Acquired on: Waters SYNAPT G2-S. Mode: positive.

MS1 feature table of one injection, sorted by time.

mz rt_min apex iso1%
316.283 10.83 3.8e2 -
371.327 10.87 4.1e2 -
285.332 10.87 3.9e2 -
156.070 10.90 5.4e2 -
210.118 10.90 5.1e2 -
980.313 10.90 4.8e2 -
364.321 10.95 4.3e2 -
714.574 10.99 8.0e2 -
130.135 10.99 5.2e2 -
245.229 11.02 7.5e2 -
211.102 11.02 5.3e2 -
415.260 11.02 4.0e2 -
146.158 11.09 2.8e3 17
982.309 11.09 4.6e2 -
752.257 11.12 8.7e2 -
833.254 11.17 5.9e2 -
393.211 11.17 4.1e2 -
501.289 11.21 4.2e2 -
836.264 11.21 3.8e2 -
203.217 11.24 1.1e3 -
300.287 11.24 4.9e2 -
170.159 11.24 4.5e2 -
246.224 11.24 3.8e2 -
130.151 11.27 4.3e2 -
227.218 11.30 1.7e3 -
779.352 11.30 7.4e2 -
714.913 11.30 4.9e2 -
269.182 11.34 7.7e2 -
906.300 11.34 6.2e2 -
99.084 11.34 5.4e2 -
230.243 11.39 1.3e3 -
710.225 11.39 5.8e2 -
213.201 11.39 4.1e2 -
371.228 11.42 5.8e2 -
349.184 11.42 5.0e2 -
219.183 11.42 4.7e2 -
113.107 11.42 4.0e2 -
779.726 11.46 1.1e3 -
686.220 11.46 1.1e3 -
72.073 11.49 1.3e3 -
215.217 11.49 5.3e2 -
388.255 11.49 4.8e2 -
857.694 11.58 6.2e2 -
141.131 11.58 4.7e2 -
320.293 11.58 4.0e2 -
652.428 11.64 6.6e2 -
762.236 11.64 4.3e2 -
835.256 11.67 9.2e2 -
305.155 11.67 7.5e2 -
1071.622 11.67 4.1e2 -
129.131 11.71 3.9e3 -
84.073 11.71 9.2e2 -
89.052 11.71 4.0e2 -
536.177 11.71 3.9e2 -
112.104 11.74 3.0e3 -
611.198 11.79 6.0e2 -
218.181 11.83 1.1e3 -
761.241 11.83 8.2e2 -
259.278 11.83 5.1e2 -
714.496 11.86 7.8e2 -
608.399 11.86 4.6e2 -
779.902 11.89 9.4e2 -
781.353 11.89 8.6e2 -
232.135 11.89 6.3e2 -
262.148 11.89 4.9e2 -
781.443 11.92 7.5e2 -
110.064 11.92 4.7e2 -
779.630 11.96 1.2e3 -
714.657 11.96 9.6e2 -
182.981 12.01 1.3e3 -
258.106 12.01 1.1e3 -
241.232 12.01 5.0e2 -
687.218 12.01 4.5e2 -
236.924 12.04 1.7e3 -
166.101 12.04 9.7e2 -
260.961 12.04 7.2e2 -
254.935 12.04 6.6e2 -
835.267 12.04 6.5e2 -
520.344 12.04 5.9e2 -
723.886 12.04 5.0e2 -
952.892 12.04 4.1e2 -
158.944 12.08 3.8e3 -
283.172 12.08 6.9e2 -
955.112 12.08 6.7e2 -
834.260 12.11 6.3e2 -
714.910 12.14 1.4e3 -
617.065 12.14 1.1e3 -
952.564 12.14 6.9e2 -
857.307 12.18 1.3e3 -
176.955 12.18 1.2e3 -
857.893 12.18 6.3e2 -
857.095 12.18 6.2e2 -
316.283 12.18 5.8e2 -
59.053 12.18 4.5e2 -
104.099 12.23 6.1e2 -
432.283 12.23 4.3e2 -
1071.494 12.23 3.9e2 -
779.356 12.26 1.1e3 -
857.506 12.26 8.0e2 -
723.680 12.26 6.0e2 -
362.307 12.26 5.7e2 -
857.712 12.26 5.1e2 -
399.254 12.26 3.9e2 -
714.580 12.33 1.2e3 -
775.372 12.33 6.9e2 -
324.252 12.33 4.1e2 -
714.994 12.36 1.6e3 -
659.990 12.36 1.1e3 -
769.447 12.36 7.5e2 -
306.304 12.36 4.0e2 -
779.729 12.42 2.1e3 -
857.694 12.42 1.6e3 -
769.349 12.42 7.3e2 -
138.048 12.42 4.1e2 -
1071.627 12.45 7.1e2 -
211.102 12.45 5.0e2 -
760.242 12.48 1.1e3 -
775.655 12.48 5.2e2 -
857.394 12.51 2.1e3 -
476.312 12.51 4.6e2 -
261.127 12.51 4.2e2 -
150.105 12.55 1.3e3 -
723.741 12.55 1.0e3 -
716.324 12.55 6.6e2 -
272.256 12.55 6.4e2 -
596.212 12.55 4.1e2 -
156.070 12.55 3.8e2 -
845.992 12.58 1.0e3 -
779.366 12.58 9.4e2 -
857.801 12.58 9.1e2 -
268.260 12.58 7.4e2 -
817.342 12.58 7.0e2 -
857.093 12.58 5.4e2 -
300.287 12.58 5.3e2 -
846.089 12.63 9.4e2 -
714.825 12.67 1.8e3 -
781.443 12.67 1.7e3 -
861.186 12.67 7.9e2 -
954.993 12.67 6.8e2 -
726.633 12.67 5.3e2 -
857.192 12.70 1.0e3 -
272.255 12.70 9.3e2 -
783.265 12.70 7.0e2 -
781.356 12.70 5.5e2 -
726.859 12.70 4.2e2 -
714.657 12.73 1.7e3 -
952.776 12.73 1.2e3 -
678.707 12.73 4.5e2 -
779.727 12.80 2.0e3 -
845.891 12.80 1.2e3 -
953.008 12.80 6.3e2 -
110.064 12.80 5.1e2 -
781.542 12.85 1.8e3 -
268.296 12.85 1.0e3 -
617.068 12.85 5.5e2 -
381.081 12.85 3.9e2 -
723.615 12.89 1.4e3 -
846.293 12.89 1.1e3 -
835.172 12.89 1.0e3 -
769.169 12.89 9.9e2 -
716.745 12.89 5.5e2 -
952.209 12.89 4.8e2 -
240.228 12.92 2.2e3 -
781.813 12.92 1.3e3 -
775.377 12.92 1.3e3 -
833.269 12.92 8.5e2 -
211.102 12.92 4.8e2 -
859.592 12.95 1.1e3 -
952.330 12.95 9.0e2 129
775.445 12.95 8.6e2 -
781.629 12.99 1.3e3 -
859.492 12.99 1.1e3 -
779.904 12.99 1.0e3 -
835.261 13.02 1.1e3 -
779.994 13.02 1.0e3 -
305.155 13.02 5.8e2 -
835.095 13.07 9.1e2 -
952.217 13.07 6.6e2 -
714.492 13.11 1.8e3 -
241.231 13.11 5.4e2 -
752.256 13.14 7.6e2 -
318.278 13.14 5.5e2 -
1071.619 13.17 1.1e3 -
955.216 13.17 9.9e2 -
857.595 13.20 3.3e3 -
859.900 13.20 1.7e3 -
164.121 13.26 1.3e3 -
714.568 13.26 1.1e3 66
723.813 13.29 1.3e3 -
144.095 13.29 8.7e2 -
678.700 13.29 6.7e2 -
857.394 13.33 3.0e3 -
952.673 13.33 1.8e3 -
861.592 13.33 1.1e3 -
954.776 13.33 9.5e2 -
783.263 13.33 8.9e2 -
953.107 13.33 7.8e2 -
705.156 13.33 7.7e2 -
952.889 13.35 1.8e3 -
857.695 13.39 2.6e3 -
